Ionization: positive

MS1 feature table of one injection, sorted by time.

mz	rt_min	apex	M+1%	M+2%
185.986	8.17	1.2e1	-	-
112.018	8.18	4.6e1	-	-
110.021	8.18	2.9e1	-	-
111.526	8.18	1.5e1	-	-
112.522	8.18	9.1e0	-	-
569.170	8.19	9.1e0	-	-
113.013	8.24	1.1e1	-	-
158.001	8.26	1.6e1	-	-
102.027	8.26	9.1e0	-	-
142.964	8.27	1.1e1	-	-
201.014	8.28	2.8e1	-	-
102.097	8.28	1.7e1	-	-
111.522	8.30	1.4e1	-	-
114.073	8.30	9.1e0	-	-
186.967	8.31	3.7e1	-	-
211.173	8.31	1.5e1	-	-
185.993	8.32	1.5e1	-	-
228.201	8.33	4.8e1	-	-
111.987	8.34	2.9e1	-	-
155.001	8.34	2.8e1	-	-
169.983	8.35	1.7e1	-	-
143.959	8.35	1.7e1	-	-
158.008	8.36	1.9e1	-	-
303.884	8.36	1.1e1	-	-
337.277	8.36	1.0e1	-	-
102.092	8.37	2.0e1	-	-
112.964	8.38	1.9e1	-	-
213.891	8.39	9.1e0	-	-
184.990	8.40	1.8e1	-	-
158.155	8.40	1.5e1	-	-
503.243	8.41	4.4e1	-	-
295.231	8.41	2.5e1	-	-
366.155	8.41	2.4e1	-	-
182.982	8.41	3.1e1	-	-
155.110	8.42	1.3e1	-	-
110.020	8.43	3.1e1	-	-
547.300	8.43	3.0e1	-	-
114.076	8.43	9.1e0	-	-
497.328	8.44	2.1e1	-	-
258.899	8.44	1.1e1	-	-
186.963	8.46	4.0e1	-	-
114.974	8.46	9.7e0	-	-
113.061	8.51	4.4e1	-	-
111.985	8.52	2.3e1	-	-
137.992	8.52	1.5e1	-	-
111.522	8.53	2.0e1	-	-
266.112	8.53	1.0e1	-	-
186.963	8.54	4.3e1	-	-
201.012	8.55	2.5e1	-	-
159.969	8.55	1.3e1	-	-
117.966	8.55	1.2e1	-	-
143.962	8.56	2.0e1	-	-
153.988	8.56	9.1e0	-	-
112.965	8.57	1.7e1	-	-
111.981	8.57	2.1e1	-	-
159.969	8.57	1.3e1	-	-
117.962	8.57	1.1e1	-	-
111.518	8.59	1.4e1	-	-
387.193	8.60	4.5e1	-	-
130.011	8.60	9.1e0	-	-
139.992	8.63	1.5e1	-	-
201.015	8.63	2.4e1	-	-
100.019	8.65	9.2e0	-	-
113.062	8.66	4.1e1	-	-
114.076	8.66	1.0e1	-	-
115.969	8.67	2.7e1	-	-
520.271	8.67	1.1e1	-	-
114.070	8.67	1.1e1	-	-
143.965	8.68	2.3e1	-	-
114.975	8.68	1.1e1	-	-
169.981	8.69	1.3e1	-	-
112.524	8.70	1.1e1	-	-
158.009	8.71	1.9e1	-	-
112.519	8.71	1.2e1	-	-
112.019	8.73	5.4e1	-	-
102.095	8.73	2.0e1	-	-
185.984	8.73	1.1e1	-	-
242.898	8.73	9.1e0	-	-
536.337	8.74	3.8e1	-	-
139.991	8.74	1.6e1	-	-
110.021	8.75	3.2e1	-	-
117.964	8.75	1.1e1	-	-
102.092	8.76	1.8e1	-	-
111.522	8.76	1.5e1	-	-
159.974	8.78	2.0e1	-	-
186.964	8.79	4.3e1	-	-
115.966	8.79	2.1e1	-	-
171.999	8.79	1.2e1	-	-
241.888	8.80	2.2e1	-	-
185.991	8.80	1.5e1	-	-
114.970	8.82	1.0e1	-	-
130.013	8.83	1.0e1	-	-
130.967	8.84	3.8e1	-	-
100.012	8.84	1.1e1	-	-
169.978	8.85	1.4e1	-	-
113.017	8.85	1.4e1	-	-
139.993	8.87	2.1e1	-	-
221.159	8.87	1.6e1	-	-
100.510	8.88	2.8e1	-	-
235.179	8.88	2.4e1	-	-
334.243	8.89	3.4e1	-	-
115.970	8.89	2.3e1	-	-
159.974	8.90	1.6e1	-	-
171.999	8.90	1.3e1	-	-
201.014	8.92	3.0e1	-	-
182.986	8.92	3.0e1	-	-
128.955	8.93	5.3e1	-	-
142.972	8.93	1.5e1	-	-
169.982	8.94	1.8e1	-	-
114.971	8.94	9.1e0	-	-
130.972	8.96	5.8e1	9	-
337.280	8.96	1.3e1	-	-
112.971	8.97	1.6e1	-	-
155.001	8.99	3.6e1	-	-
158.002	8.99	1.6e1	-	-
117.958	9.01	9.1e0	-	-
140.963	9.01	1.1e1	-	-
111.991	9.02	2.1e1	-	-
186.963	9.04	4.1e1	-	-
110.021	9.04	3.3e1	-	-
241.897	9.04	2.2e1	-	-
182.986	9.05	2.8e1	-	-
186.967	9.06	3.5e1	-	-
419.233	9.07	4.6e1	-	-
102.094	9.09	2.1e1	-	-
185.989	9.09	1.8e1	-	-
158.004	9.09	1.7e1	-	-
282.112	9.09	1.6e1	-	-
111.984	9.09	1.4e1	-	-
112.963	9.09	9.1e0	-	-
433.257	9.10	5.4e1	-	-
489.121	9.10	4.0e1	-	-
323.046	9.10	3.4e1	-	-
235.018	9.10	2.7e1	-	-
325.054	9.10	1.7e1	-	-
724.230	9.11	5.9e1	-	-
366.050	9.11	5.0e1	-	-
831.284	9.11	2.6e1	-	-
221.059	9.11	2.4e1	-	-
294.083	9.11	1.7e1	-	-
426.151	9.11	1.7e1	-	-
291.033	9.11	1.1e1	-	-
244.020	9.11	1.0e1	-	-
147.067	9.12	4.2e1	-	-
608.236	9.12	3.9e1	-	-
247.015	9.12	2.3e1	-	-
222.058	9.12	1.6e1	-	-
249.121	9.12	1.5e1	-	-
469.102	9.12	9.1e0	-	-
490.246	9.12	5.8e1	-	-
129.058	9.12	2.0e1	-	-
193.001	9.12	1.6e1	-	-
420.241	9.13	9.1e0	-	-
288.299	9.16	5.2e1	-	-
172.001	9.17	1.2e1	-	-
113.017	9.17	1.7e1	-	-
117.966	9.18	1.1e1	-	-
303.901	9.19	1.1e1	-	-
186.964	9.21	4.1e1	-	-
182.987	9.23	2.7e1	-	-
111.986	9.24	2.0e1	-	-
139.992	9.29	1.9e1	-	-
145.933	9.30	1.4e1	-	-
114.074	9.30	1.2e1	-	-
113.014	9.30	1.0e1	-	-
145.958	9.31	1.3e1	-	-
155.004	9.32	3.3e1	-	-
169.982	9.33	1.7e1	-	-
112.520	9.33	1.2e1	-	-
100.013	9.33	1.1e1	-	-
275.211	9.37	1.2e1	-	-
184.994	9.38	2.1e1	-	-
112.963	9.38	2.0e1	-	-
111.525	9.39	1.8e1	-	-
139.994	9.40	2.1e1	-	-
165.995	9.40	9.1e0	-	-
128.953	9.42	3.6e1	-	-
159.972	9.42	2.0e1	-	-
169.979	9.42	1.1e1	-	-
130.971	9.43	4.7e1	-	-
158.009	9.44	2.0e1	-	-
142.973	9.45	1.0e1	-	-
110.524	9.45	9.1e0	-	-
184.987	9.48	1.9e1	-	-
387.189	9.48	1.5e1	-	-
467.292	9.48	9.1e0	-	-
243.894	9.49	1.0e1	-	-
111.985	9.50	2.2e1	-	-
100.511	9.50	3.4e1	-	-
139.990	9.51	3.0e1	-	-
201.012	9.51	2.9e1	-	-
100.016	9.51	1.1e1	-	-
156.970	9.52	9.8e0	-	-
186.967	9.54	4.1e1	-	-
115.969	9.55	2.8e1	-	-
126.970	9.56	1.1e1	-	-
185.992	9.56	2.3e1	-	-
113.016	9.57	1.3e1	-	-
140.968	9.57	1.3e1	-	-
114.972	9.57	1.2e1	-	-
155.003	9.59	3.0e1	-	-
182.990	9.59	2.7e1	-	-
141.000	9.59	1.0e1	-	-
143.960	9.60	1.6e1	-	-
112.518	9.61	1.4e1	-	-
157.001	9.61	1.0e1	-	-
102.093	9.62	1.6e1	-	-
143.962	9.63	1.7e1	-	-
100.012	9.65	1.1e1	-	-
114.967	9.66	1.2e1	-	-
144.989	9.66	9.1e0	-	-
113.019	9.67	9.3e0	-	-
159.969	9.67	1.9e1	-	-
128.956	9.68	5.0e1	-	-
110.021	9.70	4.8e1	-	-
182.993	9.70	2.8e1	-	-
184.993	9.70	2.1e1	-	-
158.006	9.72	1.9e1	-	-
111.988	9.72	1.8e1	-	-
293.219	9.72	2.0e1	-	-
142.967	9.72	1.6e1	-	-
153.982	9.74	9.1e0	-	-
303.896	9.76	1.2e1	-	-
117.965	9.76	1.1e1	-	-
149.960	9.76	1.0e1	-	-
241.890	9.78	2.8e1	-	-
184.989	9.78	2.6e1	-	-
171.995	9.78	1.2e1	-	-
142.965	9.80	1.2e1	-	-
143.961	9.81	1.7e1	-	-
156.973	9.83	9.1e0	-	-
182.988	9.84	3.6e1	-	-
105.034	9.87	2.2e1	-	-
115.973	9.87	1.9e1	-	-
112.968	9.89	1.1e1	-	-
102.096	9.91	1.6e1	-	-
201.009	9.92	2.6e1	-	-
143.962	9.92	2.1e1	-	-
111.123	9.93	3.9e1	-	-
201.013	9.93	2.2e1	-	-
184.008	9.94	4.5e1	-	-
129.132	9.94	3.8e1	-	-
111.120	9.94	3.7e1	-	-
101.072	9.95	1.2e1	-	-
112.959	9.96	1.1e1	-	-
114.973	9.97	9.1e0	-	-
111.523	9.98	2.4e1	-	-
185.988	9.99	1.3e1	-	-
117.957	9.99	1.1e1	-	-
140.999	10.00	1.4e1	-	-
155.001	10.02	2.5e1	-	-
184.988	10.03	2.3e1	-	-
186.962	10.04	4.2e1	-	-
147.969	10.04	1.1e1	-	-
169.977	10.05	1.6e1	-	-
503.279	10.05	9.1e0	-	-
110.023	10.06	3.3e1	-	-
102.092	10.06	1.9e1	-	-
502.283	10.07	2.3e1	-	-
114.072	10.07	9.1e0	-	-
460.277	10.08	4.9e1	-	-
139.994	10.08	2.9e1	-	-
115.966	10.08	2.3e1	-	-
114.076	10.08	1.1e1	-	-
446.257	10.09	5.7e1	-	-
158.007	10.09	1.5e1	-	-
112.962	10.09	1.3e1	-	-
119.086	10.09	1.1e1	-	-
145.948	10.10	1.5e1	-	-
184.992	10.11	2.1e1	-	-
318.301	10.11	3.9e1	-	-
111.523	10.11	2.4e1	-	-
139.970	10.11	1.1e1	-	-
319.317	10.12	1.0e1	-	-
137.987	10.14	1.0e1	-	-
112.521	10.15	1.6e1	-	-
139.990	10.16	3.1e1	-	-
337.240	10.16	4.7e1	-	-
241.892	10.16	3.0e1	-	-
258.894	10.16	1.4e1	-	-
368.172	10.16	1.1e1	-	-
191.185	10.17	2.8e1	-	-
253.225	10.17	1.5e1	-	-
172.002	10.18	1.0e1	-	-
135.118	10.19	3.7e1	-	-
317.116	10.19	2.0e1	-	-
316.106	10.20	2.7e1	-	-
112.968	10.21	1.4e1	-	-
198.041	10.21	1.3e1	-	-
158.003	10.22	1.8e1	-	-
113.020	10.23	1.8e1	-	-
186.961	10.24	3.4e1	-	-
1032.537	10.24	3.2e1	56	-
184.989	10.24	1.9e1	-	-
112.962	10.25	1.1e1	-	-
155.003	10.26	3.1e1	-	-
143.964	10.26	2.4e1	-	-
360.315	10.28	4.3e1	-	-
500.317	10.28	9.1e0	-	-
332.284	10.28	9.1e0	-	-
571.243	10.29	5.2e1	-	-
135.120	10.29	3.7e1	-	-
191.184	10.29	3.2e1	-	-
269.186	10.30	2.0e1	-	-
121.104	10.30	1.0e1	-	-
672.307	10.30	9.1e0	-	-
516.336	10.31	4.1e1	-	-
568.237	10.31	3.9e1	-	-
756.414	10.31	1.9e1	-	-
358.167	10.32	2.2e1	-	-
1370.773	10.32	5.6e1	99	-
1406.651	10.32	5.5e1	89	-
406.192	10.32	3.3e1	-	-
734.294	10.32	2.8e1	75	-
201.015	10.32	1.7e1	-	-
814.237	10.32	1.3e1	-	-
355.289	10.33	5.0e1	-	-
1406.680	10.33	4.2e1	117	-
1381.729	10.33	3.6e1	89	-
575.278	10.33	2.8e1	-	-
365.658	10.33	2.5e1	-	-
1409.675	10.33	2.3e1	-	-
1070.979	10.33	1.9e1	-	-
781.298	10.33	1.9e1	-	-
764.456	10.33	1.8e1	-	-
742.285	10.33	1.6e1	-	-
163.154	10.33	1.1e1	-	-
145.959	10.33	1.1e1	-	-
569.244	10.34	6.0e1	-	-
709.431	10.34	5.3e1	-	-
730.801	10.34	4.7e1	72	-
285.127	10.34	3.2e1	-	-
1068.980	10.34	2.9e1	-	-
1070.491	10.34	2.7e1	44	-
286.125	10.35	2.0e1	-	-
404.339	10.36	2.1e1	-	-
112.522	10.36	1.5e1	-	-
159.972	10.38	1.0e1	-	-
139.994	10.39	2.9e1	-	-
390.334	10.40	2.9e1	-	-
1033.557	10.40	1.7e1	-	-
114.973	10.40	1.3e1	-	-
185.989	10.40	1.2e1	-	-
128.955	10.41	3.9e1	-	-
130.972	10.41	3.7e1	-	-
182.991	10.41	2.8e1	-	-
381.268	10.41	2.3e1	-	-
139.989	10.42	3.8e1	-	-
186.962	10.43	3.4e1	-	-
184.992	10.44	2.5e1	-	-
143.963	10.45	1.9e1	-	-
112.518	10.45	1.6e1	-	-
165.987	10.45	1.1e1	-	-
450.228	10.46	1.8e1	-	-
158.005	10.46	1.7e1	-	-
154.993	10.47	2.8e1	-	-
575.200	10.47	1.5e1	-	-
544.778	10.47	1.0e1	-	-
213.156	10.48	1.6e1	-	-
102.094	10.48	1.4e1	-	-
287.124	10.48	1.3e1	-	-
545.795	10.48	1.0e1	-	-
617.250	10.49	4.2e1	-	-
181.124	10.49	2.3e1	-	-
111.984	10.49	2.3e1	-	-
287.630	10.49	1.9e1	-	-
201.016	10.49	3.1e1	-	-
286.628	10.49	3.0e1	-	-
453.249	10.49	1.7e1	-	-
412.221	10.50	3.1e1	-	-
540.321	10.51	2.8e1	-	-
185.991	10.51	1.2e1	-	-
117.965	10.51	1.2e1	-	-
574.212	10.51	9.1e0	-	-
130.969	10.52	2.5e1	-	-
139.992	10.54	3.0e1	-	-
100.013	10.54	1.3e1	-	-
112.962	10.56	1.4e1	-	-
732.304	10.57	3.8e1	-	-
480.315	10.58	1.7e1	-	-
115.964	10.58	1.4e1	-	-
366.148	10.59	4.1e1	-	-
293.223	10.59	2.7e1	-	-
355.274	10.59	2.7e1	-	-
365.660	10.59	1.1e1	-	-
490.313	10.59	1.0e1	-	-
309.212	10.60	2.0e1	-	-
741.282	10.60	1.4e1	-	-
368.148	10.60	5.4e1	49	-
677.379	10.60	3.8e1	-	-
702.358	10.60	2.5e1	-	-
426.273	10.60	2.1e1	-	-
813.207	10.60	1.1e1	-	-
1406.670	10.60	1.0e1	-	-
497.322	10.61	6.2e1	-	-
704.849	10.61	5.9e1	-	-
569.240	10.61	3.5e1	-	-
728.296	10.61	2.6e1	-	-
568.249	10.61	1.9e1	-	-
143.958	10.61	1.6e1	-	-
